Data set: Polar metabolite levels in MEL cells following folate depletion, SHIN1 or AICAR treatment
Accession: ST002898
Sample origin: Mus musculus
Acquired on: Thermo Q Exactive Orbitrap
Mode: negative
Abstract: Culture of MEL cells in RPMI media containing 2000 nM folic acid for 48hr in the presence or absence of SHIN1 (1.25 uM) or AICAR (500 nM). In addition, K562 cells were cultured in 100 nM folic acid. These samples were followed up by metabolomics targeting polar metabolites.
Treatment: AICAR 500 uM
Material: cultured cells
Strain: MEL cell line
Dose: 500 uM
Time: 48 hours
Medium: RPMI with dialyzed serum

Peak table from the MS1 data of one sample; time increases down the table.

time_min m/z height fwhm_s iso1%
5.46 141.030 2.6e5 22 -
5.46 81.046 2.6e5 14 -
5.46 259.045 2.2e5 45 -
5.46 302.069 1.7e5 13 -
5.46 160.061 1.7e5 65 -
5.46 182.046 1.4e5 23 -
5.46 152.035 1.2e5 26 -
5.46 116.959 1.1e5 95 -
5.46 231.062 1.1e5 19 -
5.46 211.024 1.0e5 49 -
5.46 249.061 8.9e4 55 -
5.46 287.057 8.8e4 23 -
5.46 302.057 8.2e4 6 -
5.46 122.967 7.8e4 65 -
5.48 144.006 3.7e5 104 -
5.48 318.051 3.3e5 11 -
5.48 217.052 2.8e5 7 -
5.48 245.047 2.6e5 11 -
5.48 373.089 2.6e5 78 25
5.48 247.063 2.4e5 7 -
5.48 413.112 2.2e5 14 -
5.48 275.057 1.5e5 17 -
5.48 290.057 1.0e5 19 -
5.48 173.026 1.0e5 16 -
5.48 91.022 9.1e4 65 -
5.48 318.072 8.3e4 46 -
5.48 269.058 7.7e4 10 -
5.48 376.052 7.4e4 47 -
5.48 385.117 7.4e4 20 -
5.48 245.010 6.9e4 14 -
5.48 317.032 6.9e4 47 -
5.50 479.126 4.8e5 6 -
5.50 231.031 3.1e5 30 -
5.50 247.045 1.4e5 50 -
5.50 187.072 1.2e5 24 -
5.50 99.020 1.0e5 22 -
5.50 112.040 9.5e4 69 -
5.50 304.036 8.5e4 60 -
5.50 154.947 8.3e4 22 -
5.53 225.051 2.7e5 19 -
5.53 136.101 2.5e5 20 -
5.53 270.025 1.5e5 37 -
5.53 103.999 1.3e5 89 -
5.53 164.056 7.0e4 94 -
5.55 318.063 4.4e5 36 -
5.55 399.096 2.1e5 17 -
5.55 214.083 1.3e5 53 -
5.57 182.057 9.7e5 17 10
5.57 478.142 1.1e5 19 -
5.57 316.031 8.0e4 59 -
5.60 320.084 7.2e5 17 10
5.60 391.110 3.0e5 16 15
5.60 257.077 1.8e5 19 -
5.60 293.065 1.5e5 16 -
5.60 193.071 1.4e5 17 -
5.60 157.062 1.4e5 20 -
5.60 163.015 1.1e5 17 -
5.60 402.103 9.6e4 22 -
5.60 434.116 8.9e4 14 -
5.60 257.070 8.3e4 14 -
5.60 306.083 8.2e4 34 -
5.60 477.111 7.7e4 17 -
5.60 295.063 7.0e4 13 -
5.62 258.086 4.1e5 17 -
5.62 323.061 1.2e5 22 -
5.62 130.092 1.1e5 19 -
5.62 456.105 1.1e5 13 -
5.65 515.185 9.6e5 14 24
5.65 421.121 8.4e5 17 15
5.65 523.170 4.8e5 16 20
5.65 457.101 3.8e5 17 -
5.65 522.174 1.7e5 13 -
5.65 537.167 1.2e5 14 -
5.65 445.101 1.1e5 13 -
5.65 419.105 1.0e5 16 -
5.65 295.045 9.7e4 14 -
5.65 126.044 9.7e4 17 -
5.65 346.100 8.7e4 19 -
5.65 443.116 7.0e4 14 -
5.67 429.107 9.4e5 17 17
5.67 449.116 3.4e5 19 17
5.67 428.110 2.7e5 16 -
5.67 458.117 2.5e5 20 28
5.67 412.128 1.2e5 17 -
5.67 118.998 7.2e4 78 -
5.67 401.094 6.9e4 13 -
5.69 331.078 3.6e5 99 -
5.69 104.035 2.9e5 16 -
5.69 90.028 2.8e5 84 -
5.69 127.003 2.7e5 58 -
5.69 232.046 2.4e5 23 -
5.69 355.106 1.4e5 17 -
5.69 317.110 1.1e5 14 -
5.72 158.993 1.0e5 111 -
5.72 276.053 8.2e4 19 -
5.72 144.975 7.0e4 81 -
5.72 339.093 6.9e4 57 -
5.74 351.037 1.4e5 87 -
5.77 343.052 2.6e5 29 -
5.77 380.047 1.8e5 62 -
